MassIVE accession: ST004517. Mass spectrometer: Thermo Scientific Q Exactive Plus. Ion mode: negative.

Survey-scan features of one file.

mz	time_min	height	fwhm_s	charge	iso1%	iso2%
216.0516	0.91	6.8e5	5	-	-	-
279.0569	0.91	5.5e5	5	-	-	-
331.1151	0.91	5.4e5	3	-	-	-
122.0249	0.91	4.3e5	12	-	-	-
187.0251	0.91	4.0e5	5	-	-	-
185.0093	0.91	4.0e5	2	-	-	-
406.1837	0.91	2.7e5	4	-	-	-
203.0574	0.91	2.4e5	6	-	-	-
186.0776	0.91	2.2e5	5	-	-	-
247.0399	0.91	1.9e5	5	-	-	-
307.1516	0.91	1.8e5	9	-	-	-
206.0495	0.91	1.8e5	3	-	-	-
230.0132	0.91	1.7e5	4	-	-	-
463.1509	0.91	1.4e5	5	-	-	-
125.0357	0.93	6.8e5	8	-	-	-
441.1255	0.93	5.9e5	5	-	-	-
515.1620	0.93	5.5e5	4	-	-	-
188.0931	0.93	4.5e5	6	-	-	-
336.0942	0.93	3.7e5	5	-	-	-
737.2729	0.93	3.5e5	5	-	-	-
361.0895	0.93	3.2e5	4	-	-	-
211.0726	0.93	3.0e5	5	-	-	-
500.1619	0.93	2.5e5	4	-	-	-
239.9974	0.93	2.2e5	7	-	-	-
399.1157	0.93	1.3e5	5	-	-	-
99.0088	0.94	7.2e5	6	-	-	-
157.0508	0.94	6.3e5	8	-	-	-
97.4393	0.94	2.9e5	8	-	-	-
679.2308	0.94	2.3e5	4	-	-	-
145.0509	0.94	2.3e5	9	-	-	-
117.0148	0.95	2.6e5	4	-	-	-
243.0507	0.95	2.5e5	6	-	-	-
322.0972	0.95	1.1e5	3	-	-	-
257.0783	0.95	8.7e4	6	-	-	-
304.0791	0.97	2.1e5	7	-	-	-
184.0620	0.97	1.8e5	6	-	-	-
191.0023	0.97	1.5e5	5	-	-	-
472.1584	0.97	1.5e5	6	-	-	-
244.0828	0.97	9.7e4	5	-	-	-
213.1250	0.97	9.1e4	5	-	-	-
277.0867	0.98	8.0e5	8	-	-	-
173.0822	0.98	5.9e5	6	-	-	-
261.0079	0.98	4.4e5	10	-	-	-
233.0129	0.98	2.7e5	9	-	-	-
232.0288	0.98	9.5e4	6	-	-	-
147.0665	0.99	3.3e5	13	-	-	-
135.0453	0.99	2.1e5	7	-	-	-
242.0132	0.99	1.6e5	8	-	-	-
179.0388	0.99	1.6e5	7	-	-	-
244.1306	0.99	1.4e5	7	-	-	-
218.0131	0.99	1.0e5	5	-	-	-
160.0076	1.01	1.5e5	5	-	-	-
270.1101	1.01	1.2e5	5	-	-	-
225.0884	1.02	5.1e5	7	1	11	-
201.1248	1.02	9.5e4	4	-	-	-
187.1091	1.03	4.4e5	8	-	-	-
167.0352	1.03	1.0e5	8	-	-	-
116.9287	1.05	3.1e5	23	-	-	-
158.9788	1.07	5.8e5	9	1	12	15
174.9564	1.07	4.2e5	10	-	-	-
145.0985	1.07	1.4e5	10	-	-	-
190.9288	1.13	1.7e5	13	-	-	-
198.9367	1.15	3.1e5	14	-	-	-
146.9388	1.18	1.2e5	14	-	-	-
207.9315	1.19	2.1e5	11	-	-	-
386.0943	1.23	9.5e5	4	-	-	-
115.0037	1.23	5.5e5	5	-	-	-
359.0754	1.23	3.0e5	4	-	-	-
235.9265	1.23	2.3e5	12	-	-	-
243.0489	1.23	2.0e5	5	-	-	-
457.1203	1.23	9.1e4	2	-	-	-
499.1674	1.24	6.8e5	2	1	19	-
351.1301	1.24	3.6e5	2	-	-	-
128.0351	1.25	9.1e5	3	-	-	-
459.1361	1.25	5.0e5	4	-	-	-
221.0670	1.25	2.9e5	10	-	-	-
549.1680	1.25	2.0e5	4	-	-	-
265.0933	1.25	1.8e5	5	-	-	-
228.0629	1.25	9.5e4	4	-	-	-
279.1083	1.27	1.1e6	5	1	11	-
555.1685	1.27	1.0e6	2	-	-	-
591.1787	1.27	9.4e5	5	-	-	-
152.0234	1.27	9.3e5	2	-	-	-
651.2358	1.27	9.0e5	2	-	-	-
845.3643	1.27	8.8e5	3	1	36	-
155.0465	1.27	8.7e5	3	-	-	-
116.0718	1.27	8.6e5	6	-	-	-
307.0436	1.27	8.5e5	2	-	-	-
419.1312	1.27	8.2e5	2	-	-	-
574.1997	1.27	8.0e5	2	-	-	-
522.1835	1.27	7.8e5	2	-	-	-
769.2850	1.27	7.6e5	4	1	30	-
173.0094	1.27	7.6e5	3	-	-	-
560.2210	1.27	7.3e5	3	-	-	-
94.0299	1.27	7.2e5	3	-	-	-
503.1624	1.27	7.1e5	3	1	21	-
276.0729	1.27	6.8e5	3	-	-	-
116.0354	1.27	6.7e5	3	-	-	-
354.1062	1.27	6.4e5	3	-	-	-
723.2571	1.27	6.3e5	2	1	28	-
629.2417	1.27	6.2e5	2	-	-	-
413.1308	1.27	6.1e5	3	-	-	-
229.0833	1.27	6.0e5	4	-	-	-
173.0571	1.27	5.8e5	3	-	-	-
238.0725	1.27	5.7e5	2	-	-	-
615.2624	1.27	5.6e5	3	-	-	-
204.0516	1.27	5.6e5	3	-	-	-
171.0302	1.27	5.4e5	4	-	-	-
275.0890	1.27	5.4e5	4	-	-	-
187.0727	1.27	5.4e5	4	-	-	-
186.0411	1.27	5.3e5	2	-	-	-
248.0239	1.27	5.3e5	2	-	-	-
327.1303	1.27	5.3e5	2	-	-	-
545.1733	1.27	5.2e5	2	-	-	-
261.0733	1.27	5.1e5	4	-	-	-
307.1039	1.27	5.0e5	3	-	-	-
245.0783	1.27	4.8e5	6	-	-	-
112.0405	1.27	4.5e5	3	-	-	-
292.1044	1.27	4.5e5	4	-	-	-
204.0879	1.27	4.4e5	3	-	-	-
190.0182	1.27	4.3e5	3	-	-	-
295.0675	1.27	4.3e5	3	-	-	-
321.1195	1.27	4.1e5	4	-	-	-
322.0971	1.27	4.1e5	3	-	-	-
420.1632	1.27	4.0e5	2	-	-	-
405.1161	1.27	3.9e5	2	-	-	-
216.0516	1.27	3.9e5	10	-	-	-
248.1144	1.27	3.9e5	3	-	-	-
347.1100	1.27	3.9e5	2	-	-	-
139.0514	1.27	3.5e5	4	-	-	-
175.0724	1.27	3.5e5	3	-	-	-
563.2206	1.27	3.5e5	2	-	-	-
114.0561	1.27	3.4e5	4	-	-	-
415.1467	1.27	3.4e5	2	-	-	-
515.1259	1.27	3.3e5	4	-	-	-
339.1300	1.27	3.3e5	3	-	-	-
92.0255	1.27	3.1e5	3	-	-	-
237.0620	1.27	3.0e5	3	-	-	-
217.0833	1.27	3.0e5	4	-	-	-
554.1732	1.27	2.9e5	2	-	-	-
231.0992	1.27	2.9e5	5	-	-	-
288.1206	1.27	2.9e5	2	-	-	-
231.0625	1.27	2.8e5	2	-	-	-
533.1733	1.27	2.8e5	3	-	-	-
233.0244	1.27	2.7e5	2	-	-	-
585.2526	1.27	2.7e5	2	-	-	-
192.0341	1.27	2.7e5	3	-	-	-
280.1043	1.27	2.7e5	3	-	-	-
156.0305	1.27	2.7e5	3	-	-	-
188.0930	1.27	2.7e5	2	-	-	-
535.1908	1.27	2.6e5	2	-	-	-
444.1372	1.27	2.4e5	3	-	-	-
280.0501	1.27	2.4e5	2	-	-	-
335.0628	1.27	2.3e5	11	-	-	-
251.0777	1.27	2.3e5	4	-	-	-
300.0843	1.27	2.3e5	3	-	-	-
546.2050	1.27	2.1e5	4	-	-	-
253.0935	1.27	2.1e5	3	-	-	-
311.0992	1.27	2.1e5	4	-	-	-
278.1249	1.27	2.1e5	2	-	-	-
931.3707	1.27	2.1e5	3	-	-	-
643.2205	1.27	2.0e5	2	-	-	-
190.0725	1.27	2.0e5	3	-	-	-
158.0460	1.27	2.0e5	4	-	-	-
347.0738	1.27	1.9e5	3	-	-	-
635.2041	1.27	1.9e5	2	-	-	-
341.1094	1.27	1.9e5	4	-	-	-
411.0782	1.27	1.9e5	2	-	-	-
305.0188	1.27	1.9e5	3	-	-	-
214.0725	1.27	1.9e5	5	-	-	-
473.1519	1.27	1.9e5	4	-	-	-
471.1359	1.27	1.9e5	3	-	-	-
601.2468	1.27	1.9e5	2	-	-	-
501.1468	1.27	1.9e5	4	-	-	-
269.0885	1.27	1.9e5	3	-	-	-
216.0881	1.27	1.8e5	4	-	-	-
355.0890	1.27	1.8e5	3	-	-	-
531.1578	1.27	1.7e5	3	-	-	-
236.0780	1.27	1.7e5	4	-	-	-
443.1412	1.27	1.7e5	4	-	-	-
1007.4069	1.27	1.7e5	4	-	-	-
132.0668	1.27	1.6e5	5	-	-	-
309.0836	1.27	1.6e5	3	-	-	-
307.0610	1.27	1.6e5	4	-	-	-
272.0894	1.27	1.6e5	3	-	-	-
144.0305	1.27	1.6e5	4	-	-	-
330.1676	1.27	1.6e5	2	-	-	-
242.0787	1.27	1.6e5	3	-	-	-
242.1150	1.27	1.5e5	5	-	-	-
265.0571	1.27	1.5e5	4	-	-	-
249.0621	1.27	1.5e5	15	-	-	-
233.0670	1.27	1.5e5	6	-	-	-
187.0364	1.27	1.4e5	2	-	-	-
384.0975	1.27	1.4e5	4	-	-	-
1119.3693	1.27	1.4e5	3	-	-	-
418.1470	1.27	1.4e5	4	-	-	-
95.0139	1.27	1.3e5	4	-	-	-
813.2756	1.27	1.3e5	5	-	-	-
856.3155	1.27	1.3e5	3	-	-	-
219.0513	1.27	1.3e5	5	-	-	-
371.1206	1.27	1.3e5	5	-	-	-
234.0623	1.27	1.2e5	6	-	-	-
429.1258	1.27	1.2e5	6	-	-	-
318.1311	1.27	1.1e5	9	-	-	-
332.1106	1.27	1.1e5	6	-	-	-
248.0780	1.27	1.1e5	8	-	-	-
487.1679	1.27	1.1e5	4	-	-	-
111.2906	1.27	1.0e5	3	-	-	-
171.0777	1.27	1.0e5	4	-	-	-
172.0256	1.27	9.8e4	6	-	-	-
185.0570	1.27	9.6e4	5	-	-	-
799.3332	1.28	1.0e6	3	1	28	-
215.1041	1.28	9.6e5	4	-	-	-
260.0780	1.28	9.6e5	3	-	-	-
548.2016	1.28	9.4e5	3	1	35	-
435.1278	1.28	7.3e5	9	1	21	30
577.1994	1.28	7.3e5	3	1	25	-
283.1039	1.28	6.8e5	5	-	-	-
237.0983	1.28	6.1e5	6	-	-	-
643.2574	1.28	4.9e5	3	-	-	-
377.1209	1.28	4.4e5	3	-	-	-
285.0846	1.28	3.5e5	3	-	-	-
116.0541	1.28	3.4e5	3	-	-	-
143.0351	1.28	3.2e5	9	-	-	-
159.0302	1.28	3.0e5	6	-	-	-
172.0618	1.28	3.0e5	9	-	-	-
185.0935	1.28	2.8e5	3	-	-	-
200.0568	1.28	2.6e5	4	-	-	-
987.3435	1.28	2.2e5	3	-	-	-
97.4388	1.28	2.2e5	6	-	-	-
319.1152	1.28	2.2e5	3	-	-	-
484.1675	1.28	2.1e5	5	-	-	-
258.0623	1.28	2.1e5	9	-	-	-
497.1183	1.28	1.9e5	6	-	-	-
201.0520	1.28	1.9e5	6	-	-	-
136.0283	1.28	1.7e5	3	-	-	-
164.0581	1.28	1.7e5	4	-	-	-
244.0467	1.28	1.5e5	6	-	-	-
281.0887	1.28	1.5e5	4	-	-	-
219.0876	1.28	1.4e5	5	-	-	-
247.0941	1.28	1.3e5	4	-	-	-
459.1729	1.28	1.3e5	4	-	-	-
349.1623	1.28	1.3e5	6	-	-	-
117.0558	1.28	1.1e5	10	-	-	-
587.2676	1.28	9.2e4	9	-	-	-
513.1448	1.29	1.3e5	10	-	-	-
511.1781	1.29	1.3e5	6	-	-	-
286.1049	1.29	1.1e5	6	-	-	-
98.0248	1.29	9.2e4	9	-	-	-
97.0295	1.29	9.0e4	8	-	-	-
989.3968	1.31	3.0e5	5	1	44	-
943.3888	1.31	2.4e5	5	-	-	-
195.0336	1.31	1.9e5	4	-	-	-
432.1266	1.31	1.6e5	3	-	-	-
222.0449	1.31	1.2e5	6	-	-	-
277.0503	1.31	9.0e4	6	-	-	-
144.0668	1.32	4.3e5	5	-	-	-
170.0461	1.32	3.3e5	5	-	-	-
222.9920	1.32	2.8e5	5	-	-	-
193.0719	1.32	2.7e5	5	-	-	-
173.0821	1.32	2.0e5	9	-	-	-
235.0826	1.32	1.7e5	6	-	-	-
261.0078	1.32	1.5e5	19	-	-	-
280.0865	1.32	1.4e5	7	-	-	-
532.1883	1.32	8.6e4	5	-	-	-
306.0583	1.33	4.2e5	7	-	-	-
225.0884	1.33	3.3e5	19	-	-	-
418.1948	1.33	2.6e5	4	-	-	-
424.1365	1.33	2.3e5	4	-	-	-
320.0628	1.33	1.4e5	5	-	-	-
258.1826	1.33	1.2e5	4	-	-	-
111.0452	1.33	1.1e5	54	-	-	-
201.0410	1.33	1.1e5	6	-	-	-
214.0222	1.33	9.6e4	6	-	-	-
201.1249	1.33	9.1e4	9	-	-	-
361.1410	1.35	1.0e6	4	-	-	-
559.2247	1.35	7.2e5	5	-	-	-
383.1226	1.35	4.3e5	4	-	-	-
231.1352	1.35	4.1e5	4	-	-	-
206.0494	1.35	3.5e5	4	-	-	-
323.0989	1.35	3.0e5	10	-	-	-
226.0724	1.35	2.5e5	4	-	-	-
742.2784	1.35	2.5e5	6	1	40	-
408.2142	1.35	2.4e5	5	-	-	-
399.0967	1.35	2.1e5	4	-	-	-
645.2725	1.35	2.0e5	4	-	-	-
248.0543	1.35	1.9e5	6	-	-	-
360.1305	1.35	1.8e5	5	-	-	-
329.0815	1.35	1.5e5	25	-	-	-
181.0637	1.35	1.3e5	4	-	-	-
211.1091	1.35	1.3e5	8	-	-	-
119.0502	1.35	1.2e5	4	-	-	-
399.1163	1.35	1.2e5	4	-	-	-
283.0788	1.35	1.1e5	7	-	-	-
330.1199	1.35	1.0e5	4	-	-	-
217.0467	1.35	1.0e5	3	-	-	-
93.0346	1.35	9.4e4	6	-	-	-
264.0282	1.35	9.2e4	5	-	-	-
340.1405	1.36	6.6e5	4	1	16	-
203.1040	1.36	5.8e5	4	-	-	-
163.0403	1.36	2.5e5	4	-	-	-
285.0731	1.36	2.3e5	5	-	-	-
980.4217	1.36	1.4e5	5	-	-	-
325.1145	1.36	1.1e5	10	-	-	-
274.1048	1.36	1.1e5	5	-	-	-
319.1405	1.36	1.0e5	3	-	-	-
325.9972	1.36	9.4e4	5	-	-	-
1124.4484	1.36	9.4e4	6	1	54	-
230.0672	1.37	5.2e5	5	-	-	-
257.0784	1.37	3.7e5	6	-	-	-
574.1993	1.37	3.3e5	5	1	24	-
165.0229	1.37	2.8e5	5	-	-	-
270.1099	1.37	1.3e5	5	-	-	-
327.0838	1.37	1.1e5	5	-	-	-
564.2304	1.37	1.1e5	7	-	-	-
389.1207	1.37	1.0e5	7	-	-	-
174.0774	1.39	4.9e5	9	1	10	-
223.0285	1.39	4.0e5	8	-	-	-
439.1398	1.39	3.7e5	6	-	-	-
373.2096	1.39	2.9e5	5	-	-	-
895.3941	1.39	2.7e5	3	1	42	-
685.1840	1.39	1.6e5	7	1	33	-
304.1518	1.39	1.6e5	5	-	-	-
622.1994	1.39	1.4e5	7	-	-	-
165.0751	1.39	1.3e5	19	-	-	-
331.1628	1.39	1.2e5	5	-	-	-
88.0405	1.40	3.4e5	6	-	-	-
201.0884	1.40	2.8e5	7	-	-	-
117.0148	1.40	1.0e5	3	-	-	-
117.0142	1.40	9.5e4	8	-	-	-
515.1626	1.41	3.6e5	5	1	21	-
230.1149	1.41	3.2e5	5	-	-	-
191.0564	1.41	2.6e5	13	-	-	-
219.0778	1.41	2.5e5	5	-	-	-
660.1821	1.41	1.8e5	7	1	27	-
187.1091	1.43	8.0e5	9	1	8	-
254.0709	1.43	5.2e5	5	-	-	-
244.1306	1.43	3.3e5	5	-	-	-
343.0788	1.43	1.5e5	4	-	-	-
247.0398	1.43	1.4e5	5	-	-	-
284.1256	1.43	9.4e4	10	-	-	-
318.1675	1.43	9.1e4	5	-	-	-
312.1093	1.43	9.0e4	12	-	-	-
179.0023	1.44	1.0e6	4	1	5	4
355.1252	1.44	3.0e5	6	1	13	-
157.0144	1.45	7.3e5	6	1	9	-
278.0343	1.45	1.6e5	6	-	-	-
263.0235	1.45	1.5e5	5	-	-	-
679.2307	1.45	1.5e5	7	1	32	-
543.1157	1.45	1.2e5	4	-	-	-
440.1421	1.45	9.7e4	7	-	-	-
400.1113	1.47	6.3e5	3	1	13	-
274.1413	1.47	1.9e5	6	-	-	-
355.0999	1.47	1.6e5	5	-	-	-
410.1307	1.47	1.2e5	4	-	-	-
432.1207	1.47	1.1e5	6	-	-	-
187.0251	1.47	1.1e5	8	-	-	-
479.1526	1.47	1.1e5	5	-	-	-
505.1331	1.47	9.0e4	4	-	-	-
99.0088	1.47	1.1e6	5	1	4	-
100.0405	1.47	7.4e5	5	-	-	-
232.0829	1.47	3.6e5	5	1	12	-
257.0283	1.47	2.6e5	5	-	-	-
302.0336	1.47	2.3e5	5	-	-	-
204.0880	1.47	2.0e5	7	-	-	-
310.0416	1.47	1.7e5	5	-	-	-
375.1049	1.47	1.7e5	4	-	-	-
184.0617	1.47	1.1e5	10	-	-	-
288.9657	1.47	9.2e4	4	-	-	-
328.0901	1.47	8.8e4	5	-	-	-
899.3779	1.48	7.3e5	5	1	37	14
186.0410	1.48	6.5e5	5	1	8	-
385.1005	1.48	2.5e5	5	1	17	-
407.1675	1.48	2.3e5	12	1	19	-
414.1159	1.48	2.3e5	4	1	19	-
340.0677	1.48	2.2e5	5	-	-	-
246.0622	1.48	1.7e5	5	-	-	-
373.0893	1.48	1.6e5	5	-	-	-
450.1155	1.48	1.4e5	4	-	-	-
358.1625	1.48	1.4e5	5	-	-	-
216.9446	1.48	1.0e5	7	-	-	-
409.0891	1.48	9.0e4	4	-	-	-
290.0634	1.49	1.1e6	7	1	11	-
218.0673	1.49	6.0e5	8	1	10	-
192.9814	1.49	5.6e5	4	-	-	-
162.0199	1.49	2.9e5	7	-	-	-
263.0444	1.49	1.9e5	7	-	-	-
160.0405	1.49	1.5e5	6	-	-	-
150.0561	1.49	1.4e5	5	-	-	-
317.0993	1.49	1.3e5	6	-	-	-
189.0883	1.49	1.0e5	4	-	-	-
401.1679	1.49	1.0e5	4	-	-	-
445.0893	1.49	1.0e5	4	-	-	-
217.1196	1.50	3.0e5	6	1	8	-
200.0567	1.50	2.3e5	8	-	-	-
433.1942	1.50	1.5e5	6	1	28	-
1004.3862	1.50	1.3e5	4	1	49	-
176.0355	1.50	1.1e5	7	-	-	-
332.1467	1.52	2.7e5	6	1	14	-
291.1089	1.53	4.0e5	5	1	12	-
